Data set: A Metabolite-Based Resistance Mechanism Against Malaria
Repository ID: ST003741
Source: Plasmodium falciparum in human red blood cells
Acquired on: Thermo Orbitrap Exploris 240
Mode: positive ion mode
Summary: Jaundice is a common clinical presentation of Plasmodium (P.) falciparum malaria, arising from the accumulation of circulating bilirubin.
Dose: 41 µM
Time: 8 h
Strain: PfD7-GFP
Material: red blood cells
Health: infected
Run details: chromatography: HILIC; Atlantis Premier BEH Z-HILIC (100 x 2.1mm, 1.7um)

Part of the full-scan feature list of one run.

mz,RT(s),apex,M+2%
647.2340,53,9.3e4,-
508.2072,53,7.5e4,-
442.1602,53,7.3e4,-
679.2599,53,6.5e4,-
287.1387,53,6.3e4,-
356.2637,53,6.3e4,-
548.1787,53,5.5e4,-
224.0914,53,5.4e5,-
414.3572,53,5.1e5,-
172.1329,53,4.4e5,-
647.2702,53,3.0e5,-
355.1260,53,2.8e5,-
378.2019,53,2.0e5,-
349.1389,53,1.9e5,-
528.2333,53,1.9e5,-
242.1020,53,1.8e5,-
421.1599,53,1.3e5,-
649.2498,53,1.3e5,-
631.2754,53,1.2e5,-
409.1600,53,1.1e5,-
371.0998,53,1.1e5,-
408.2490,53,1.1e5,-
313.1179,53,9.9e4,-
663.2651,53,9.8e4,-
524.2019,53,8.8e4,-
615.2440,53,8.3e4,-
237.1231,53,7.3e4,-
325.2481,53,6.9e4,-
297.1229,53,6.3e4,-
318.1906,53,6.1e4,-
316.1308,53,6.1e4,-
403.1493,53,5.5e4,-
393.1651,54,5.3e5,-
210.1121,54,5.2e5,-
386.3259,54,3.8e5,-
176.0703,54,3.4e5,-
398.3259,54,3.0e5,-
214.2526,54,2.8e5,-
512.2021,54,2.0e5,-
494.1915,54,1.5e5,-
198.1486,54,1.5e5,-
216.1591,54,1.4e5,-
228.1227,54,1.4e5,-
423.2745,54,1.3e5,-
401.2612,54,1.2e5,-
407.1807,54,9.1e4,-
480.1760,54,8.4e4,-
265.1642,54,6.1e4,-
240.1228,54,5.9e4,-
661.2855,54,5.5e4,-
155.1064,54,5.5e4,-
391.1494,55,5.5e5,-
270.1908,55,5.3e5,-
314.2168,55,4.6e5,-
363.1546,55,3.8e5,-
372.3103,55,3.7e5,-
298.1855,55,3.3e5,-
652.4101,55,3.2e5,-
214.1070,55,3.0e5,-
193.1431,55,2.4e5,-
619.1627,55,1.9e5,-
154.0860,55,1.8e5,-
423.1756,55,1.8e5,-
326.2169,55,1.7e5,-
254.1595,55,1.7e5,-
244.1176,55,1.7e5,-
696.4365,55,1.6e5,-
377.1338,55,1.5e5,-
200.2369,55,1.5e5,-
544.2280,55,1.4e5,-
381.1651,55,1.2e5,-
116.1068,55,1.2e5,-
232.1180,55,1.1e5,-
650.4382,55,1.1e5,-
395.1806,55,8.0e4,-
289.1178,56,5.8e5,-
186.2213,56,5.8e5,-
258.0968,56,5.6e5,-
198.1598,56,5.3e5,-
282.1906,56,4.7e5,-
482.3597,56,4.4e5,-
522.3545,56,3.6e5,-
139.1227,56,3.2e5,-
125.1071,56,3.2e5,-
170.1173,56,3.0e5,-
177.1118,56,2.9e5,-
230.2475,56,2.7e5,-
122.0962,56,2.3e5,-
379.1495,56,2.1e5,-
230.1020,56,2.0e5,-
223.1537,56,2.0e5,-
188.1278,56,1.9e5,-
222.1485,56,1.7e5,-
328.2325,56,1.7e5,-
317.1490,56,1.6e5,-
474.2903,56,1.6e5,-
606.3689,56,1.4e5,-
182.1900,56,1.4e5,-
351.1545,56,1.4e5,-
518.3156,56,1.4e5,-
341.1102,56,1.3e5,-
562.3424,56,1.3e5,-
200.0914,56,1.3e5,-
540.3294,56,1.3e5,-
584.3555,56,1.2e5,-
628.3816,56,1.2e5,-
694.4204,56,1.0e5,-
216.1954,56,9.7e4,-
430.2638,56,9.3e4,-
130.0860,56,8.9e4,-
246.0969,56,8.7e4,-
190.0860,56,8.1e4,-
672.4079,56,8.1e4,-
215.1248,56,8.1e4,-
346.2219,56,7.9e4,-
650.8966,56,7.0e4,-
560.2197,56,6.9e4,-
208.1329,56,6.8e4,-
716.9349,56,6.0e4,-
76.0391,57,4.8e5,-
185.9831,57,4.1e5,-
186.9807,57,3.1e5,-
151.0962,57,2.9e5,-
184.1441,57,2.5e5,-
302.1957,57,2.4e5,-
167.0125,57,1.7e5,-
178.1223,57,1.4e5,-
613.1582,57,1.3e5,-
181.9879,57,1.3e5,-
243.2790,57,1.0e5,-
151.0350,57,8.3e4,-
223.9880,57,8.0e4,-
138.0911,57,7.5e4,-
139.9877,57,7.3e4,-
115.0864,57,6.2e4,-
118.1224,57,6.1e4,-
194.1172,58,5.6e5,-
132.1017,58,3.7e5,-
97.0758,58,2.0e5,-
100.1118,58,1.8e5,-
128.0704,58,6.0e4,-
118.0860,59,2.5e5,-
225.1264,59,6.2e4,-
131.1177,60,1.0e5,-
90.0911,61,1.0e5,-
173.0781,62,1.7e5,-
79.0209,63,3.0e5,-
74.0599,63,9.3e4,-
194.1172,65,2.2e5,-
97.0394,66,5.3e5,-
80.0204,68,1.4e5,-
232.1540,68,8.6e4,-
88.0755,69,2.0e5,-
168.0652,70,1.6e5,-
393.3385,72,7.0e4,-
60.0443,73,2.7e5,-
168.0652,73,1.8e5,-
139.1227,73,1.1e5,-
80.0243,74,5.4e5,-
88.0755,74,2.6e5,-
113.1071,75,2.1e5,-
115.1228,76,1.2e5,-
60.0443,77,3.2e5,-
375.3211,77,2.3e5,-
343.3313,78,7.1e4,-
80.0204,78,2.3e5,-
287.1538,78,6.8e4,-
394.3524,79,1.3e5,-
253.2634,80,1.1e5,-
228.2682,80,1.0e5,-
364.3415,80,8.1e4,-
146.9801,81,1.0e5,-
708.5101,82,3.4e5,13
432.2795,82,1.6e5,-
310.2219,82,1.3e5,-
101.0707,82,1.0e5,-
471.1753,82,7.3e4,-
144.9819,83,1.9e5,-
520.3316,83,8.0e4,-
182.0808,84,3.4e5,-
305.3027,84,3.3e5,-
344.2272,84,3.1e5,-
150.0547,84,2.4e5,-
388.2535,84,2.0e5,15
198.0757,84,1.5e5,-
476.3057,84,1.1e5,-
360.3619,84,9.5e4,-
352.2324,84,6.5e4,-
564.3577,84,6.2e4,-
196.0964,84,5.5e4,-
212.0914,85,4.9e5,-
347.1595,85,4.9e5,-
428.3726,85,4.6e5,-
654.1314,85,4.3e5,30
393.1650,85,2.4e5,-
283.1747,85,2.1e5,-
287.0803,85,1.8e5,-
328.2323,85,1.3e5,-
214.2525,85,7.7e4,-
647.2698,85,6.7e4,-
